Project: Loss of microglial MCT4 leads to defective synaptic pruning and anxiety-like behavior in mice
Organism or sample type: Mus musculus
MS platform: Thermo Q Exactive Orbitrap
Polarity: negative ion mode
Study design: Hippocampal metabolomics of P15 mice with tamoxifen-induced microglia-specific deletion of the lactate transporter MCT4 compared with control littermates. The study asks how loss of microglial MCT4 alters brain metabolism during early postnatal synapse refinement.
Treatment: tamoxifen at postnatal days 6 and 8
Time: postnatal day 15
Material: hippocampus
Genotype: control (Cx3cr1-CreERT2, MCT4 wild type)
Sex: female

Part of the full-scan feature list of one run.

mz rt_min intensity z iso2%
132.899 2.00 1.1e4 - -
137.890 2.00 9.1e3 - -
761.581 2.00 8.9e3 - -
375.268 2.00 7.9e3 - -
748.526 2.00 4.4e3 - -
834.528 2.00 4.1e3 - -
810.528 2.00 3.4e3 - -
878.497 2.00 5.4e4 1 28
465.304 2.00 2.2e4 - -
854.497 2.00 2.0e4 - -
802.560 2.00 1.3e4 - -
489.146 2.00 1.2e4 - -
786.529 2.00 1.1e4 - -
816.575 2.00 8.0e3 - -
761.516 2.00 7.0e3 - -
531.248 2.00 6.8e3 - -
791.563 2.00 6.2e3 - -
762.564 2.00 5.9e3 1 -
377.273 2.00 5.3e3 - -
375.260 2.00 4.6e3 - -
367.224 2.00 4.0e3 - -
521.118 2.00 3.6e3 - -
497.128 2.00 3.5e3 - -
284.267 2.00 3.2e3 - -
540.330 2.01 7.2e4 1 -
223.028 2.01 6.7e4 - -
554.346 2.01 5.5e4 1 -
831.595 2.01 6.8e3 - -
530.301 2.01 6.5e3 - -
854.590 2.01 4.4e3 - -
885.548 2.03 6.7e3 - -
285.207 2.03 6.0e3 - -
435.278 2.03 5.7e3 - -
339.217 2.03 5.4e3 - -
766.539 2.03 4.4e3 - -
852.575 2.04 5.5e3 - -
800.934 2.04 4.3e3 - -
296.223 2.04 3.1e3 - -
128.011 2.06 7.0e3 - -
169.122 2.06 6.0e3 - -
